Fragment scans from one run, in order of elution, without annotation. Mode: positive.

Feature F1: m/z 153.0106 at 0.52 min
strong (>30%): 78.995 97.007
medium (5-30%): 101.013 108.990 110.019 123.008 139.004 140.981 141.018 141.986

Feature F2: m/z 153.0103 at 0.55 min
strong (>30%): 78.995 97.008
medium (5-30%): 101.013 108.989 110.019 122.971 123.008 139.002 140.981 141.019

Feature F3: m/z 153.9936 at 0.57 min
strong (>30%): 78.996 97.008
medium (5-30%): 79.021 104.960 108.958 129.005 135.926 139.002 142.024 143.012

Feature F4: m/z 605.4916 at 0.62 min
strong (>30%): 152.949 170.959 545.490
medium (5-30%): 137.925 155.934 188.969 247.935 536.482 545.991 575.486

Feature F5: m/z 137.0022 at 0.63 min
strong (>30%): 86.001 86.993 95.009 95.999 104.015
medium (5-30%): 77.987 87.997 92.996 97.003 125.012

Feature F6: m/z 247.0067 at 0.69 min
strong (>30%): 143.013 159.008 168.992 186.928 187.003
medium (5-30%): 125.003 143.984 153.896 168.918 171.904

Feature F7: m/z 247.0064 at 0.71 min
strong (>30%): 143.012 143.984 159.008 187.002
medium (5-30%): 125.004 153.896 168.920 168.993 171.904 186.929

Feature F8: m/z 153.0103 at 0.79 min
strong (>30%): 78.997 97.008 110.019 123.009 140.981
medium (5-30%): 79.021 90.947 101.015 104.995 141.017

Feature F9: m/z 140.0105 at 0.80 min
strong (>30%): 97.008 99.002
medium (5-30%): 78.995 80.991 92.976 104.941 109.010 110.011 117.008 118.015

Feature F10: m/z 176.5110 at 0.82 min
strong (>30%): 95.009 104.015
medium (5-30%): 76.997 86.003 86.994 96.000 107.001 116.006 125.011 146.008

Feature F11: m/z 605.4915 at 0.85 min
strong (>30%): 152.948 155.935 170.957 545.489 575.488
medium (5-30%): 150.952 188.968 247.936 545.980 565.962

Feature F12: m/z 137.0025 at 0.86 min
strong (>30%): 86.994 95.009 95.999 104.015
medium (5-30%): 76.998 77.986 86.002 96.996 116.005 125.014

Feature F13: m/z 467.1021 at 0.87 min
strong (>30%): 133.006 157.012 159.024 175.018 181.012 193.012 233.042 265.030 283.043 343.051

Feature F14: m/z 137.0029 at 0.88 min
strong (>30%): 77.987 86.993 95.010 95.998 104.014
medium (5-30%): 76.998 78.995 86.002 97.004 116.007

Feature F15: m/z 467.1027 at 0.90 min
strong (>30%): 157.011 181.011 193.013 235.022 245.042 265.035 283.044 343.048 371.073 467.100

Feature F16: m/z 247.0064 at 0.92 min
strong (>30%): 143.012 143.984 159.008 168.992 171.905 186.929 187.002
medium (5-30%): 125.002 153.895 168.918

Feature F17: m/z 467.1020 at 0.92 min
strong (>30%): 133.009 149.002 157.011 181.013 193.011 265.033 283.042
medium (5-30%): 175.001 245.043 269.039

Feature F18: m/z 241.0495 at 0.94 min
strong (>30%): 84.958 102.969 107.049 152.990 162.973 180.986 198.991 219.021
medium (5-30%): 116.986 134.980

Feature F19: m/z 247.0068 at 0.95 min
strong (>30%): 125.001 143.012 143.984 153.893 159.007 168.917 168.992 171.906 187.003
medium (5-30%): 186.931

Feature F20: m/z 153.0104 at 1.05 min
strong (>30%): 78.994 97.006 123.009
medium (5-30%): 101.014 104.992 110.022 118.019 120.990 141.017 142.994

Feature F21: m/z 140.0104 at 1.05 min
strong (>30%): 76.969 78.996 80.991 97.007 99.004 124.969
medium (5-30%): 90.980 109.015 118.019 125.001

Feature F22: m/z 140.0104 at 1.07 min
strong (>30%): 78.998 97.007 99.003 125.974
medium (5-30%): 79.023 97.992 104.959 107.963 124.964 126.999

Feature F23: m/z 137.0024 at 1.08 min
strong (>30%): 86.992 95.010 95.999
medium (5-30%): 74.011 76.996 77.988 86.000 97.004 104.014 116.004

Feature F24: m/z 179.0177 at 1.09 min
strong (>30%): 101.004 140.011 142.978 159.009
medium (5-30%): 90.947 97.009 108.956 124.966 134.957 140.998

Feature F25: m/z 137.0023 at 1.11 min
strong (>30%): 86.003 86.993 95.009 95.998 104.014
medium (5-30%): 77.931 77.987 87.931 96.998 97.996

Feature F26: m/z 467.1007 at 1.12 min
strong (>30%): 133.008 149.003 157.011 159.022 181.012 187.019 193.011 265.033 283.045 361.057

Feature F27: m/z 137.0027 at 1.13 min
strong (>30%): 86.003 86.993 95.009 95.999 104.015
medium (5-30%): 77.976 77.987 85.991 97.000 103.995

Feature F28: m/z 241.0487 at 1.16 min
strong (>30%): 84.958 102.972 107.050 134.980 152.989 180.984
medium (5-30%): 98.976 116.985 162.973 198.995

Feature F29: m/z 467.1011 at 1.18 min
strong (>30%): 133.008 157.012 181.012 193.013 265.033 283.042 343.046 371.076
medium (5-30%): 175.017 207.026

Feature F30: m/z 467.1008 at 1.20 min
strong (>30%): 149.003 157.011 159.025 175.018 181.012 193.015 233.039 265.033 283.043 343.046

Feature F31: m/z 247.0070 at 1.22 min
strong (>30%): 143.013 159.008 186.930 187.003
medium (5-30%): 143.985 153.895 168.920 168.991 171.904 189.917

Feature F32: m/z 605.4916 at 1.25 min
strong (>30%): 152.946 170.958 188.968 545.490
medium (5-30%): 155.934 245.940 545.987 546.495 565.965 575.495

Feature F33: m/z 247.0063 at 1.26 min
strong (>30%): 143.013 159.008 171.904 186.930 187.002
medium (5-30%): 125.001 140.995 143.983 168.916 168.992

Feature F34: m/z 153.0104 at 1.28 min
strong (>30%): 97.008 101.014 141.016
medium (5-30%): 78.997 104.996 109.012 110.020 118.016 123.007 140.982

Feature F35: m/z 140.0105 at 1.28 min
strong (>30%): 97.008 99.003
medium (5-30%): 78.993 88.990 109.974 117.000 119.014 122.976 124.967 125.974

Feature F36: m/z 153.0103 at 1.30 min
strong (>30%): 78.994 97.009
medium (5-30%): 104.994 108.990 110.016 118.015 123.007 140.982 141.017 141.990

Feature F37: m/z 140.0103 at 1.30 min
strong (>30%): 97.008 99.006 110.010
medium (5-30%): 78.991 80.992 88.991 96.968 117.015 124.965 125.003

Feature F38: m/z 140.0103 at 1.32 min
strong (>30%): 80.989 97.007 99.004 117.010 124.963
medium (5-30%): 78.999 88.992 101.998 110.005 119.015

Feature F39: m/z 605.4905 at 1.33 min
strong (>30%): 152.947 170.958 545.490
medium (5-30%): 137.925 155.935 188.969 247.931 536.481 545.990 575.479

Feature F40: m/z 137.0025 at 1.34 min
strong (>30%): 86.992 95.010 95.998 104.014
medium (5-30%): 76.995 77.989 86.002 95.106 102.952 105.011

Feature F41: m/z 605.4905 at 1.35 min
strong (>30%): 152.948 170.959 545.488
medium (5-30%): 155.934 188.968 489.487 536.471 545.998 566.483 575.492

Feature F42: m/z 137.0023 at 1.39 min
strong (>30%): 86.992 95.009 95.999 104.015
medium (5-30%): 77.987 86.002 87.927 87.995 105.005 116.006

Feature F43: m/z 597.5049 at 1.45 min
strong (>30%): 170.961 528.492 528.999
medium (5-30%): 152.948 154.985 172.993 451.497 498.491 519.495 537.505

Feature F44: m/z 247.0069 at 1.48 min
strong (>30%): 143.012 143.985 153.895 159.008 168.994 171.904 186.929 187.003
medium (5-30%): 90.902 168.919

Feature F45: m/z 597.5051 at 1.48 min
strong (>30%): 519.492 528.492 528.999
medium (5-30%): 136.975 152.946 330.961 519.712 537.501 545.487 565.967

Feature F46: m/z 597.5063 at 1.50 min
strong (>30%): 528.496
medium (5-30%): 170.958 172.996 451.484 498.477 519.995 528.998 537.511 557.487 565.967

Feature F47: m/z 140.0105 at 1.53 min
strong (>30%): 97.007 99.004
medium (5-30%): 78.995 80.023 80.991 87.996 88.024 96.967 124.966 131.995

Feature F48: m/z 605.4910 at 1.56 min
strong (>30%): 152.947 170.958 545.487
medium (5-30%): 155.938 171.960 188.969 321.926 536.491 545.980 546.486

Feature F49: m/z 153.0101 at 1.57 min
strong (>30%): 97.008
medium (5-30%): 78.995 79.024 101.017 104.996 110.020 118.021 123.008 140.980 141.019

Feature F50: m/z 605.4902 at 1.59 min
strong (>30%): 152.948 170.958 545.489 545.992
medium (5-30%): 155.934 168.961 188.968 247.930 536.483 575.496

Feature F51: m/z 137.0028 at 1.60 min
strong (>30%): 86.991 95.009 95.999 104.015
medium (5-30%): 77.987 86.001 97.006 116.006 117.986
weak (<5%): 103.896

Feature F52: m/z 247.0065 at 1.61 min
strong (>30%): 143.013 143.985 159.009 168.991 186.927 187.002
medium (5-30%): 90.903 153.895 168.920 171.904

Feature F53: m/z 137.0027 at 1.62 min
strong (>30%): 77.986 86.993 95.008 96.000 104.014
medium (5-30%): 86.004 88.007 97.005 116.006 125.010

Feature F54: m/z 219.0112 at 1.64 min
strong (>30%): 143.983 159.009
medium (5-30%): 97.008 125.972 140.997 143.931 145.981 158.952 219.012
weak (<5%): 160.003

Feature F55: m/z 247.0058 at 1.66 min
strong (>30%): 125.002 140.998 143.012 143.985 153.895 159.007 168.991 171.905 186.929 187.003

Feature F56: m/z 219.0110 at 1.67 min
strong (>30%): 143.983 159.007
medium (5-30%): 97.013 125.972 140.996 143.932 158.954 160.995 219.012
weak (<5%): 79.017

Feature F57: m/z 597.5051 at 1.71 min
strong (>30%): 528.495
medium (5-30%): 136.976 170.959 451.488 498.490 519.492 528.455 528.995 538.002 565.958

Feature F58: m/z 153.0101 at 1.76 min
strong (>30%): 78.996 97.007 109.012 123.008 141.018 141.989
medium (5-30%): 101.013 104.994 139.004 140.983

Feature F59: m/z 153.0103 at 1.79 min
strong (>30%): 97.008 101.015 110.018 140.981 141.017
medium (5-30%): 79.021 118.017 123.008 132.018 141.988

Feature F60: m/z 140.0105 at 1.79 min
strong (>30%): 78.996 88.993 97.006 99.001 124.965
medium (5-30%): 77.992 79.023 104.958 117.017 125.971

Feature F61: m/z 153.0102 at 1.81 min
strong (>30%): 97.008 101.013
medium (5-30%): 78.996 104.995 110.019 118.017 123.009 140.979 141.018 141.990

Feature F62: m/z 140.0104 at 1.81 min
strong (>30%): 97.008 99.004
medium (5-30%): 78.996 80.993 86.993 90.985 117.011 119.015 122.101 124.965

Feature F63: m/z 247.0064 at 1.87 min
strong (>30%): 140.999 143.011 143.985 153.895 159.007 168.917 168.993 171.906 186.929 187.004

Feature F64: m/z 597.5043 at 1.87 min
strong (>30%): 528.499
medium (5-30%): 154.990 395.476 519.497 529.000 529.494 537.500 537.993 545.490 545.963

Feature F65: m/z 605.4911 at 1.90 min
strong (>30%): 152.948 170.958 545.489
medium (5-30%): 137.922 150.953 155.935 188.968 247.932 545.988 575.494

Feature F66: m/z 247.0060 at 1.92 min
strong (>30%): 140.999 143.013 143.984 153.894 159.007 168.918 168.993 171.906 186.930 187.003

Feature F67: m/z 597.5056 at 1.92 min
strong (>30%): 519.497 528.494
medium (5-30%): 136.974 152.948 154.985 395.485 472.475 498.488 529.494 545.969

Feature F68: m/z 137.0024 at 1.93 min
strong (>30%): 77.987 86.003 86.992 95.010 95.998 104.015
medium (5-30%): 76.999 88.000 116.007 125.011

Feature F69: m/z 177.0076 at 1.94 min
strong (>30%): 86.003 95.009 96.006 104.014
medium (5-30%): 86.995 105.011 116.006 117.005 125.011 147.007

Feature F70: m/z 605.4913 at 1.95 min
strong (>30%): 152.948 170.959 545.493
medium (5-30%): 137.923 155.934 188.969 321.920 536.495 545.991 575.491

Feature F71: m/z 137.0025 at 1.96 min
strong (>30%): 77.986 86.992 95.009 95.999 104.015
medium (5-30%): 76.997 86.002 87.996 96.996 116.005

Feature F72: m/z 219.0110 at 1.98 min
strong (>30%): 159.009
medium (5-30%): 140.998 143.929 143.985 158.956 219.012
weak (<5%): 105.047 108.962 128.999 161.009

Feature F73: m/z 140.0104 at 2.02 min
strong (>30%): 78.996 97.008 99.004 124.966
medium (5-30%): 80.021 80.965 80.990 116.003 117.010 122.989

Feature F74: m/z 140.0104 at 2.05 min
strong (>30%): 78.995 79.016 80.990 97.006 99.002 122.984 124.965 125.002
medium (5-30%): 90.990 118.993

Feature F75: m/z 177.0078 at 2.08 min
strong (>30%): 95.009 96.005 104.015
medium (5-30%): 86.003 86.997 97.004 105.012 116.006 117.005 125.012

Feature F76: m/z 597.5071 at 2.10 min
strong (>30%): 519.494 528.499
medium (5-30%): 136.974 154.985 451.496 507.504 519.708 528.995 537.500 565.961

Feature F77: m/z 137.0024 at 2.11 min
strong (>30%): 86.992 95.009 95.999 104.014
medium (5-30%): 76.995 77.986 86.002 97.006 116.007
weak (<5%): 102.960

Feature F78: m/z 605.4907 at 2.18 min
strong (>30%): 152.948 170.957 545.489
medium (5-30%): 155.936 188.968 247.932 536.483 545.987 565.967 575.486

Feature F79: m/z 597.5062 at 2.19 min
strong (>30%): 528.500 528.997
medium (5-30%): 172.996 187.149 451.493 498.488 519.491 538.502 545.965 565.969

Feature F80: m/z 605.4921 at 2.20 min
strong (>30%): 152.948 170.958 545.487 545.988
medium (5-30%): 137.923 155.935 188.969 565.972 566.479 575.484

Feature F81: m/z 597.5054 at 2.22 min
strong (>30%): 528.500
medium (5-30%): 95.010 154.985 321.926 395.488 498.499 507.503 519.486 528.991 565.972

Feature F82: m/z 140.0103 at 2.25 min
strong (>30%): 80.990 97.007 99.004
medium (5-30%): 78.996 88.992 107.962 110.008 119.012 124.964 125.000

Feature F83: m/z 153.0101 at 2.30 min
strong (>30%): 78.995 97.008 104.996 123.009
medium (5-30%): 74.929 101.013 106.974 110.021 140.982 141.017

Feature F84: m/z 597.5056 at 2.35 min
strong (>30%): 528.499 537.498
medium (5-30%): 136.977 154.991 172.996 395.488 519.489 529.006 529.496 565.960

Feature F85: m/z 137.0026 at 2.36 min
strong (>30%): 77.986 86.991 95.009 96.000 104.015 116.007
medium (5-30%): 86.004 88.000 97.006 99.003

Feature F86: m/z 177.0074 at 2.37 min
strong (>30%): 86.002 95.008 104.014 116.006
medium (5-30%): 86.995 96.005 97.003 105.013 117.003 147.007

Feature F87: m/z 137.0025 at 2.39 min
strong (>30%): 77.988 86.003 86.993 95.009 95.999 104.014
medium (5-30%): 76.997 97.005 116.005 125.010

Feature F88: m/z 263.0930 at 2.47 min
strong (>30%): 95.050 105.044
medium (5-30%): 79.050 93.035 106.034 116.968 123.045 158.954 174.976 203.966

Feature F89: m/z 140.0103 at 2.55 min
strong (>30%): 97.008 99.004 124.965
medium (5-30%): 78.994 79.021 80.989 101.994 116.975 117.013 127.956

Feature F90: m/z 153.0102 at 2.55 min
strong (>30%): 78.994 97.008 101.015 104.995 110.017 123.007
medium (5-30%): 106.974 108.991 118.020 122.973

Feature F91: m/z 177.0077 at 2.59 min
strong (>30%): 95.009 96.006 104.015
medium (5-30%): 86.003 86.996 97.003 105.012 116.007 118.000 147.007

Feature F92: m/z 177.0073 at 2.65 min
strong (>30%): 86.002 95.009 96.003 104.014
medium (5-30%): 86.996 105.014 116.006 118.000 125.012 126.008

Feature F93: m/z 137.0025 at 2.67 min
strong (>30%): 86.992 95.009 95.999 104.013
medium (5-30%): 77.986 86.003 87.928 87.996 99.007 125.011

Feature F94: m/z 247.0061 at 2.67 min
strong (>30%): 143.012 143.984 159.008 168.992 171.905 186.930 187.003
medium (5-30%): 125.003 140.997 168.918

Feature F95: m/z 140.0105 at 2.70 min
strong (>30%): 78.995 97.008 99.003
medium (5-30%): 78.957 80.990 108.994 110.008 119.012 122.963 124.967

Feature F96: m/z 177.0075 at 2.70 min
strong (>30%): 95.009 96.005 104.015 116.006
medium (5-30%): 86.002 86.996 97.005 117.003 118.002 126.009

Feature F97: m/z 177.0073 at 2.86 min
strong (>30%): 95.009 104.015
medium (5-30%): 86.003 86.996 96.005 97.004 105.012 116.006 117.005 125.013

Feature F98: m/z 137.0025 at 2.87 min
strong (>30%): 86.992 95.009 95.999 104.014
medium (5-30%): 76.997 77.983 86.003 88.001 116.006 125.013

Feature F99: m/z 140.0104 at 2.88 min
strong (>30%): 97.006 99.002
medium (5-30%): 80.989 92.972 93.964 106.952 107.964 108.965 124.967 124.989

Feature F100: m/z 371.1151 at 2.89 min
strong (>30%): 123.045 283.056 371.113
medium (5-30%): 163.037 165.018 179.034 187.044 191.034 335.088 353.104

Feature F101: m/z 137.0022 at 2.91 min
strong (>30%): 86.992 95.009 96.000 104.014
medium (5-30%): 77.985 86.002 87.928 97.004 107.002 116.005

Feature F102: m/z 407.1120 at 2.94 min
strong (>30%): 407.112
medium (5-30%): 285.073
weak (<5%): 79.021 105.033 121.106 134.101 153.019 161.008 194.154 293.196

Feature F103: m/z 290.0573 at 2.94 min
strong (>30%): 95.050 105.033 197.013 215.022 275.028
medium (5-30%): 79.021 105.131 175.028 185.011 203.022

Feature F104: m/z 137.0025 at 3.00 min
strong (>30%): 86.003 86.990 95.010 95.999 104.015
medium (5-30%): 76.996 77.986 97.002 116.007 125.013

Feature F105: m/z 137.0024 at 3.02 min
strong (>30%): 86.992 95.009 95.999 104.014
medium (5-30%): 77.986 86.003 102.140 105.007 116.007 116.996

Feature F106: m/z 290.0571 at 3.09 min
strong (>30%): 95.049 105.036 106.039 160.997 167.001 179.004 185.013 197.010 215.023
medium (5-30%): 275.027

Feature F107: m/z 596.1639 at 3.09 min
strong (>30%): 105.034 179.000 197.018 289.036 404.102 519.731 528.497
medium (5-30%): 172.999 215.009 228.997

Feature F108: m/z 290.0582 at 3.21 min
strong (>30%): 105.039 197.013 215.025 257.016
medium (5-30%): 77.038 79.053 123.042 179.004 203.021 275.025

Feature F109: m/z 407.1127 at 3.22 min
strong (>30%): 285.075 407.112
medium (5-30%): 95.048 105.034 123.045 145.028 286.079
weak (<5%): 79.022 111.043 153.017

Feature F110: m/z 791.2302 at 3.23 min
strong (>30%): 407.112
medium (5-30%): 105.036 123.044 285.075 408.117
weak (<5%): 95.050 145.025 286.077 405.089 406.094

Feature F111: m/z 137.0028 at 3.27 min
strong (>30%): 77.988 86.003 86.992 95.009 95.999 104.015
medium (5-30%): 76.999 87.996 97.003 125.011

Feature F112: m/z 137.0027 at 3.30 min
strong (>30%): 77.987 86.992 95.008 95.998 104.014
medium (5-30%): 78.988 86.002 97.003 99.006 116.006

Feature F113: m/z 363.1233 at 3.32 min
strong (>30%): 307.058 322.081
medium (5-30%): 308.063 323.087 340.088 363.122
weak (<5%): 325.070

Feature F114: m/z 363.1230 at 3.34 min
strong (>30%): 307.059 322.082
medium (5-30%): 308.062 323.085 325.071 340.094 363.122

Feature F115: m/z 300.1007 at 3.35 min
strong (>30%): 133.025 135.044 137.060 181.066 184.053 257.079 285.075 300.100
medium (5-30%): 160.057 253.047

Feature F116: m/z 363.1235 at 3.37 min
strong (>30%): 307.060 322.082
medium (5-30%): 135.046 152.987 308.065
weak (<5%): 134.980 185.027 309.113 323.069 335.080

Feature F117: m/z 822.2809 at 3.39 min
strong (>30%): 421.127 424.145
medium (5-30%): 105.033 299.090 302.107 422.131 423.132 425.149
weak (<5%): 123.043 140.080

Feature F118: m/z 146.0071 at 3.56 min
strong (>30%): 86.992 95.011 95.999 104.012
medium (5-30%): 72.988 77.982 102.954 116.004 116.914 125.961

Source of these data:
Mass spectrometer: Maxis II HD Bruker q-TOF
Study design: A library of pure natural product standards isolated from various species was analyzed by untargeted LC-MS/MS in positive ion mode to build spectral libraries. of 96-well plates were pooled by column, and blank runs are included.
This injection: run type: standard
Study: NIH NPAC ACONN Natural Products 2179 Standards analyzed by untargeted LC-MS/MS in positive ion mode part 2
